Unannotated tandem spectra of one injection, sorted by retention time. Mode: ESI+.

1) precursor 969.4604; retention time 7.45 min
969.4612: 100
135.0872: 6
420.2180: 6
325.1696: 4
135.0122: 4
633.1533: 3
967.4183: 3
208.0588: 3
894.7769: 3
723.4016: 3
455.1033: 3
492.1313: 3

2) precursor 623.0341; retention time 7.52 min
623.0313: 100
540.0058: 97
477.9904: 35
558.0165: 26
393.9672: 26
475.9938: 21
455.9933: 18
415.9706: 16
331.9532: 12
540.9982: 10
413.9746: 10
204.9736: 8
457.9719: 8
289.9425: 7
292.9226: 7
291.9473: 7
351.9544: 6
290.9225: 6
329.9638: 5
274.9286: 5
311.9512: 5
352.9541: 4
395.9650: 4
557.9505: 4
413.9254: 4
245.9407: 4
539.8780: 4
248.9230: 4
287.9468: 4
354.9594: 4
456.9887: 4
478.9570: 4
416.9618: 4
331.9103: 4
250.9157: 4
414.9608: 4

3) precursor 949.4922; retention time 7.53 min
949.4894: 100
135.0840: 26
325.1788: 13
285.1393: 12
146.9848: 7
751.5406: 6
419.2196: 5
811.5945: 5
158.9483: 4
173.0937: 4
216.9259: 4
810.5945: 3
609.3223: 3
136.0771: 3
184.0698: 3
226.9477: 3
286.1371: 3
692.3073: 3
607.5175: 3
107.0533: 3
416.7837: 3
947.4285: 3

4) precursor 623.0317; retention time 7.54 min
623.0316: 100
540.0034: 99
558.0151: 38
477.9902: 35
393.9699: 30
331.9554: 27
475.9924: 24
415.9748: 19
455.9882: 18
413.9738: 16
351.9618: 15
291.9359: 12
457.9890: 9
478.9823: 8
541.0170: 8
287.9468: 8
353.9586: 7
289.9462: 7
373.9669: 7
292.9291: 7
352.9492: 6
457.9603: 6
125.9935: 6
204.9753: 6
269.9365: 6
309.9518: 5
247.9393: 5
391.9801: 5
559.0202: 5
290.9213: 5
311.0038: 5
349.9657: 5
411.9799: 5
332.9374: 4
245.9323: 4
540.9778: 4

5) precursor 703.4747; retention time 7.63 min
703.4750: 100
184.0740: 21
421.2295: 14
335.2190: 11
391.2404: 8
184.0470: 7
135.0826: 6
321.1390: 5
325.1455: 4
325.1839: 3
422.2344: 3
185.0734: 3
221.1656: 2
184.0120: 2
336.2156: 2
302.2410: 2
419.1864: 2
107.0490: 2

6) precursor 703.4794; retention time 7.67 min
703.4758: 100
184.0767: 31
421.2342: 13
216.9207: 6
391.2470: 6
343.1402: 4
226.9511: 4
335.2169: 4
302.1440: 3
419.3479: 3
423.3219: 3
701.5029: 3
374.1649: 3
360.2152: 3
346.2663: 3

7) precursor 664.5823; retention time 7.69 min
381.2957: 100
382.3021: 29
304.2655: 13
622.0393: 11
184.0757: 9
597.3356: 9
381.2202: 8
305.2480: 6
598.3623: 6
306.2789: 6
135.0058: 6
220.9839: 6
597.3885: 5
200.9604: 5
264.2666: 5

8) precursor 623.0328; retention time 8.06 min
540.0058: 100
623.0345: 100
477.9882: 36
558.0184: 30
393.9740: 22
475.9985: 21
455.9863: 20
415.9744: 15
331.9503: 14
413.9736: 12
540.9980: 11
287.9488: 10
478.9871: 9
333.9495: 8
457.9848: 8
351.9620: 8
291.9384: 7
354.9303: 7
269.9371: 7
329.9602: 7
289.9450: 6
476.9999: 6
332.9422: 6
373.9676: 6
311.9456: 6
395.9603: 5
394.9532: 5
290.9379: 5
353.9610: 5
371.9699: 5
414.9537: 5
245.9409: 5
559.0266: 5
212.9236: 5
416.9670: 5
416.9286: 4

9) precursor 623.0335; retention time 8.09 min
540.0034: 100
623.0309: 90
477.9939: 45
558.0134: 32
475.9908: 25
455.9903: 24
393.9691: 24
413.9796: 20
331.9532: 12
457.9733: 12
415.9621: 12
353.9450: 11
541.0010: 11
287.9475: 11
351.9656: 11
289.9435: 10
333.9472: 9
291.9386: 8
478.9848: 7
329.9653: 6
542.0181: 6
395.9719: 6
243.9404: 6
332.9551: 6
288.9869: 6
354.9526: 5
311.9433: 5
226.9540: 5
269.9359: 5
206.9724: 5
270.9337: 5
373.9502: 5
416.9709: 5
414.9636: 5
478.9502: 4
250.9167: 4

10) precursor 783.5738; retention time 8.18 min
184.0741: 100
393.2953: 99
413.2617: 58
394.2951: 22
414.2670: 17
301.1438: 8
146.9845: 5
185.0771: 3
395.2977: 3
125.0011: 2
415.2682: 2
281.1670: 2
393.1918: 2

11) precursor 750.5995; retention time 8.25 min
413.2628: 100
414.2668: 26
301.1396: 11
415.2685: 4
189.0159: 2

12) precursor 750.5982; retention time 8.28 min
413.2624: 100
414.2659: 27
301.1394: 11
415.2680: 4
189.0182: 2

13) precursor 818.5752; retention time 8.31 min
184.0740: 100
413.2632: 32
427.2711: 14
414.2606: 6
226.9516: 6
185.0774: 5
301.1298: 3
428.2810: 3
429.2074: 3
146.9841: 3
638.5784: 2
413.1538: 2
415.2786: 2

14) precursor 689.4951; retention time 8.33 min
184.0727: 100
689.4947: 83
413.2656: 24
335.2159: 19
301.1392: 18
391.2557: 10
186.0728: 8
226.9545: 8
414.2642: 7
184.8881: 6
377.2433: 5
158.9659: 5
352.8118: 5
252.8825: 5
268.7986: 5
392.2434: 5
350.0491: 5
352.3499: 5
184.0293: 4
349.0545: 4
185.0768: 4
422.2113: 4
242.2653: 4
255.1109: 4
301.0845: 4
391.2270: 4

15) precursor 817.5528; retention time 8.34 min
184.0737: 100
413.2644: 18
427.2771: 11
414.2643: 8
185.0784: 7
146.9826: 5
301.1395: 4
428.2824: 3
315.1586: 2
184.0033: 2
186.0786: 2
226.9605: 2

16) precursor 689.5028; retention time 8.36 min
184.0754: 100
689.4962: 75
413.2681: 34
301.1432: 29
297.2330: 10
226.9433: 9
349.0549: 9
413.2046: 8
414.2776: 7
360.3235: 7
301.0903: 6
158.9669: 6
335.1729: 6
296.2594: 6
335.2237: 6
391.2556: 6
687.5753: 5
302.1517: 5
216.9211: 5
336.2207: 5
507.4883: 5
418.9449: 5
603.3629: 5

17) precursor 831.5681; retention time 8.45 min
413.2637: 100
441.2940: 79
184.0743: 70
414.2647: 32
301.1394: 16
442.2878: 9
185.0740: 8
226.9500: 8
776.5856: 7
184.0338: 6
315.1595: 5
146.9812: 5
652.5839: 5
443.2968: 5
415.2717: 5
302.1383: 4
441.2024: 4
189.0157: 4
442.2378: 4
413.1215: 4
437.1907: 3
378.9128: 3
422.9312: 3
652.5371: 3
294.9477: 3
438.1990: 3
649.5088: 3
282.9767: 2
460.3172: 2
652.5114: 2
226.9057: 2
270.9836: 2
170.9990: 2
647.4735: 2
651.5455: 2
765.4631: 2

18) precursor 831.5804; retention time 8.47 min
413.2640: 100
441.2953: 76
184.0728: 59
414.2690: 23
442.2919: 16
301.1391: 8
652.5994: 7
226.9418: 6
146.9857: 5
415.2654: 5
414.2162: 5
413.1662: 4
216.9458: 4
200.9471: 4
776.6049: 4
185.0809: 3
185.0611: 3
442.2443: 3
482.3134: 3
443.2873: 2
747.5168: 2
315.1660: 2
164.0192: 2
158.9668: 2
776.5243: 2
443.2411: 2
441.1815: 2
490.3232: 2
302.1422: 2

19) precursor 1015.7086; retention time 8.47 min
1015.7070: 100
1011.6793: 20
810.5895: 15
1012.6553: 15
146.9811: 12
811.6016: 11
812.6146: 10
1013.6738: 8
751.5228: 8
703.4822: 8
226.9485: 6
685.4601: 6
270.9962: 5
821.6492: 5
200.9492: 5
700.4448: 5
336.9388: 4
811.5331: 4
813.6001: 4
158.9747: 4
352.8706: 4
704.5020: 4
808.5888: 4
627.5341: 4
123.0813: 4
703.4054: 4
1012.5254: 3
413.2667: 3
438.2213: 3
1012.4207: 3
753.5490: 3
404.9224: 3
326.8881: 3
750.5919: 3
277.2155: 3
810.4192: 3

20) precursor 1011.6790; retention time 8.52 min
1011.6761: 100
226.9558: 11
810.6086: 11
811.6033: 8
699.4433: 7
686.4717: 5
700.4802: 4
751.5198: 4
349.1883: 4
810.5375: 3
685.4710: 3
809.6076: 3
1009.6127: 3
812.6132: 3
685.3945: 2
574.8286: 2
402.7594: 2
200.9448: 2
750.5610: 2
330.2589: 2
158.9711: 2
221.1496: 2
335.2319: 2
813.6074: 2
336.9333: 2
292.1747: 2
835.6601: 2
540.8984: 2
809.6617: 2
1009.5738: 2
310.9225: 2
739.8335: 2
782.5939: 2
781.5392: 2
791.2388: 2
650.8553: 2

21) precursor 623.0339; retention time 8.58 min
540.0037: 100
623.0335: 92
477.9831: 36
558.0203: 30
476.0009: 24
393.9733: 23
455.9875: 20
415.9754: 14
559.0367: 14
413.9726: 14
200.9532: 11
351.9620: 11
540.9979: 11
331.9453: 11
373.9613: 10
352.9334: 10
395.9693: 10
416.9712: 8
311.9530: 8
287.9398: 8
291.9397: 7
393.9038: 7
247.9345: 7
158.9663: 6
290.9185: 6
478.9827: 6
289.9368: 6
456.9904: 6
204.9755: 6
288.9323: 6
331.9130: 6
216.9249: 5
285.9505: 5
125.9964: 5
435.9611: 5
457.9615: 5

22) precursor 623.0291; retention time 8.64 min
540.0047: 100
477.9894: 39
558.0013: 33
475.9863: 24
413.9737: 24
331.9548: 22
351.9596: 20
393.9699: 18
539.9445: 18
541.0175: 17
455.9853: 16
158.9677: 13
415.9663: 13
226.9536: 13
353.9574: 10
457.9779: 9
539.8717: 9
478.9700: 8
479.0043: 7
353.9216: 7
290.9108: 7
414.9819: 6
216.9224: 6
373.9722: 6
309.9563: 6
352.9347: 6
269.9221: 6
289.9425: 6
285.9256: 5
227.9898: 5
266.9268: 5
274.9424: 5
391.9691: 5
477.0229: 5
494.0152: 5
411.9355: 5

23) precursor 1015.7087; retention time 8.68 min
1015.7143: 100
810.5956: 23
751.5259: 14
811.6345: 12
812.6187: 12
404.9146: 12
226.9531: 10
703.4763: 9
811.5952: 9
146.9854: 7
686.4883: 7
685.4463: 6
752.5305: 6
810.4346: 6
258.9088: 6
295.2304: 6
200.9536: 6
703.3455: 6
335.1996: 6
1013.6991: 6
627.5406: 6
685.4125: 5
809.6229: 5
809.4179: 5
811.5427: 5
438.8456: 5
158.9723: 5
294.9400: 5
216.9237: 5
814.3236: 5
336.9143: 5
650.2494: 5
292.2875: 5
335.2270: 5
628.4471: 5
514.7420: 5

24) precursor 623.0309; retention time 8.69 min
623.0359: 100
540.0067: 94
477.9889: 35
455.9918: 30
393.9673: 26
558.0066: 26
475.9966: 23
413.9724: 18
226.9545: 18
351.9634: 17
200.9561: 16
415.9784: 14
216.9204: 14
331.9540: 14
540.9867: 12
478.9846: 11
289.9417: 11
354.9359: 11
539.8414: 10
204.9748: 10
186.9585: 9
158.9655: 8
334.9361: 8
539.9240: 8
395.9842: 7
475.9301: 7
352.9463: 7
125.9905: 6
289.9971: 6
349.9247: 6
373.9610: 6
411.9736: 6
311.9410: 6
559.0228: 6
353.9540: 5
494.0008: 5

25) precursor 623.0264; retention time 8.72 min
540.0034: 100
623.0325: 72
477.9903: 41
393.9706: 21
558.0184: 18
455.9776: 18
475.9918: 17
557.9904: 16
331.9531: 14
413.9706: 13
226.9537: 12
353.9484: 12
415.9750: 12
457.9705: 10
289.9402: 10
541.0018: 9
216.9299: 8
332.9395: 8
477.9198: 7
539.8488: 7
475.9502: 6
395.9421: 6
354.9394: 6
478.9651: 6
200.9432: 5
216.9078: 5
185.9496: 5
290.9312: 5
422.8531: 5
269.9342: 5
498.9462: 5
395.9805: 4
351.9258: 4
413.9198: 4
291.9281: 4
394.9824: 4

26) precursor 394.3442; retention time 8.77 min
394.3403: 100
134.0999: 18
184.0767: 7
323.2589: 5
149.0205: 5
135.0098: 3
106.0724: 2
134.0261: 2
184.8887: 2
313.2055: 2
264.2573: 2

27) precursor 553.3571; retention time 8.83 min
313.1784: 100
314.1819: 18
497.2820: 9
263.1977: 7
315.1844: 6
312.1797: 4
441.2161: 3
316.1747: 2
158.9704: 2
226.9528: 2

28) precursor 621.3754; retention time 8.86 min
313.1791: 100
553.3856: 40
540.0048: 29
314.1844: 19
554.3878: 15
558.0120: 13
477.9885: 12
315.1768: 12
539.9455: 8
475.9908: 7
263.1992: 7
313.1074: 7
393.9697: 6
413.9709: 6
455.9878: 5
216.9223: 5
554.3409: 5
555.3926: 4
291.9278: 4
312.1740: 3
316.1757: 3
314.1422: 3
478.9933: 3
395.9533: 3
371.9597: 3
373.9573: 3
289.9449: 3
290.9326: 3
226.9489: 3
333.9507: 3
412.0114: 3
457.9757: 3
353.9480: 3
226.8813: 3
287.9572: 3
267.9465: 3

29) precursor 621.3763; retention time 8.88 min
313.1799: 100
540.0087: 77
553.3852: 54
477.9916: 29
558.0186: 24
557.9941: 22
455.9769: 19
554.3891: 17
476.0013: 16
226.9523: 16
393.9625: 16
415.9694: 15
314.1786: 12
314.1440: 11
315.1883: 11
288.9386: 10
475.9621: 10
413.9866: 10
158.9626: 10
553.3149: 9
331.9598: 9
413.9494: 9
555.3967: 8
204.9787: 7
263.2022: 7
264.1844: 7
478.9786: 7
395.9538: 6
373.9268: 6
309.9208: 6
351.9643: 6
216.9255: 6
252.8813: 6
331.9288: 6
372.9578: 5
541.0062: 5

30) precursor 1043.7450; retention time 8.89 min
1043.7366: 100
226.9512: 11
553.3920: 6
1041.7385: 5
731.5227: 4
313.1795: 4
498.8831: 4
731.4758: 4
685.4536: 4
1041.7004: 4
810.6083: 3
158.9667: 3
294.9372: 3
554.4012: 3
430.9258: 3
336.2258: 3
569.3770: 3
146.9790: 2
336.9302: 2
381.2467: 2
362.9227: 2
432.8729: 2
270.9866: 2
446.9055: 2
802.5330: 2
838.6238: 2
784.5870: 2
777.5137: 2
1041.5983: 2
335.2135: 2
430.8760: 2
504.8478: 2
216.9306: 2
488.8998: 2
732.5072: 2
382.2609: 2

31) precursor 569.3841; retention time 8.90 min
569.3835: 100
226.9501: 13
158.9652: 9
401.1934: 3
567.3908: 2
567.4468: 2
162.0531: 2
200.9474: 2
402.1933: 2
402.1704: 1
184.8961: 1
128.9509: 1

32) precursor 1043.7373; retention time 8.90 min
1043.7410: 100
226.9527: 20
731.5062: 7
158.9659: 6
685.4764: 5
362.9250: 5
216.9221: 4
553.3980: 4
381.2530: 4
569.3951: 4
294.9400: 3
1041.7112: 3
313.1888: 2
430.9047: 2
1041.5977: 2
270.9824: 2
837.6365: 2
146.9850: 2
310.8355: 2
810.5997: 2
732.5287: 2
227.9568: 2
556.8604: 2
685.4306: 2
731.3818: 2
570.3956: 2
1041.7780: 2
732.4369: 2
835.6143: 2
438.8587: 2
836.6229: 1
636.8428: 1
335.2128: 1
436.8644: 1
382.2677: 1
388.8609: 1

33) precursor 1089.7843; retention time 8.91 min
1089.7891: 100
226.9550: 40
553.3698: 15
569.3865: 15
200.9460: 12
216.9277: 11
420.8822: 10
1087.7822: 10
430.9125: 10
554.3918: 10
184.0743: 9
336.9272: 8
313.1608: 8
226.9164: 8
777.5342: 8
218.9193: 7
478.8289: 7
352.9013: 7
582.8820: 7
314.1786: 6
427.2995: 6
555.3927: 6
570.3867: 6
422.9391: 6
472.8990: 5
344.8726: 5
279.2115: 5
134.9936: 5
354.8904: 5
553.2984: 5
810.5831: 5
558.9100: 5
569.3280: 5
601.4425: 5
291.1887: 5
682.7719: 5

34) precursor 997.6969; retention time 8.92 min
997.6996: 100
685.4670: 12
569.3899: 9
995.6345: 8
226.9548: 7
686.4749: 6
686.4396: 4
995.5773: 4
687.4637: 4
570.3848: 3
313.1838: 3
216.9273: 3
284.9141: 3
378.9037: 3
553.3867: 3
243.9388: 2
384.8235: 2
362.9117: 2
380.8262: 2
808.5979: 2
311.9991: 2
336.2097: 2
725.9488: 2
335.2224: 2
336.9044: 2
782.5527: 2
294.9069: 2
352.9140: 2
335.1725: 2
686.3140: 2
412.8837: 2
744.8197: 2
685.3273: 2
226.9091: 2
430.9276: 2
352.8747: 2

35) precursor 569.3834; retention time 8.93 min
569.3790: 100
226.9527: 17
158.9662: 7
401.1931: 6
402.1779: 2
227.9657: 2
311.2947: 2
184.8891: 2
402.2096: 2
331.1777: 2
252.8759: 2
226.8838: 2
162.0514: 2
329.1723: 2
162.9980: 1
228.9541: 1
233.0862: 1
229.0852: 1
171.0941: 1
244.9900: 1

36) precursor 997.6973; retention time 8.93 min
997.6941: 100
685.4595: 15
335.2240: 7
226.9528: 5
686.4503: 5
569.3814: 4
995.6345: 3
216.9216: 3
570.4067: 3
810.5666: 2
336.9188: 2
218.9191: 2
252.8616: 2
430.9055: 2
335.1887: 2
995.5222: 1
336.2116: 1
570.3631: 1
200.9583: 1
135.0097: 1
313.1256: 1
687.4532: 1
320.8669: 1
158.9721: 1
420.8719: 1
462.8847: 1
530.8706: 1
270.9714: 1
352.8919: 1
802.4482: 1
811.6121: 1
685.2817: 1
369.2398: 1
996.0965: 1
184.0686: 1
686.3889: 1

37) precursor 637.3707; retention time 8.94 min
569.3824: 100
226.9535: 54
158.9654: 37
570.3877: 31
311.2916: 19
571.3735: 16
570.3403: 14
227.9632: 14
200.9528: 11
283.2639: 10
635.4483: 8
309.2705: 8
329.1666: 7
634.4489: 7
570.2308: 7
268.2906: 7
336.8874: 7
315.1743: 6
251.2578: 6
427.9894: 6
247.0179: 5
372.7780: 5

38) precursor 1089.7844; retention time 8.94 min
1089.7821: 100
226.9484: 23
200.9546: 15
569.3737: 15
270.9719: 10
430.9107: 8
216.9195: 7
569.3247: 7
352.9125: 6
777.5347: 6
776.5329: 6
336.8882: 6
835.6359: 6
750.8367: 6
146.9815: 6
570.3819: 5
167.1389: 5
810.6028: 5
1071.8193: 5
785.5791: 5
362.9288: 5
258.9003: 5
777.5900: 5
778.5710: 5
155.1057: 5
157.0283: 5
546.8323: 5
243.9413: 4
480.8452: 4
420.8927: 4
992.7216: 4

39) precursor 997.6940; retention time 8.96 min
997.6987: 100
685.4612: 19
686.4703: 9
335.2224: 7
226.9539: 5
687.4685: 3
200.9529: 3
569.3915: 2
270.9764: 2
569.3622: 2
158.9657: 2
216.9183: 2
326.8883: 2
810.5665: 2
218.9191: 2
277.2140: 2
396.8969: 2
421.2330: 1
556.8640: 1
410.8508: 1
313.1892: 1
393.8976: 1
524.8533: 1
336.2236: 1
685.3267: 1
686.3658: 1
352.8889: 1
394.8959: 1
530.8484: 1
295.2131: 1
488.8750: 1
796.6081: 1
530.8827: 1
504.8597: 1
627.4898: 1
341.0176: 1

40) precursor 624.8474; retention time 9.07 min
622.0278: 100
623.0322: 20
540.0003: 18
226.9538: 11
158.9638: 8
558.0211: 7
218.9177: 7
393.9659: 7
216.9194: 6
200.9546: 6
477.9937: 5
455.9840: 4
621.9011: 4
413.9623: 4
351.9422: 3
475.9948: 3
456.9922: 3
289.9393: 3
291.9289: 3
540.9968: 2
353.9470: 2
206.9716: 2
309.9414: 2
331.9566: 2

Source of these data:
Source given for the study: animalia
Instrument: maXis
Preparation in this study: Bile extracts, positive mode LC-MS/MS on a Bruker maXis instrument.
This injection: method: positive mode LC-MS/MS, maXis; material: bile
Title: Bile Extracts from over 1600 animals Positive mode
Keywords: Bile Acids, Animals, Bile Salts
MassIVE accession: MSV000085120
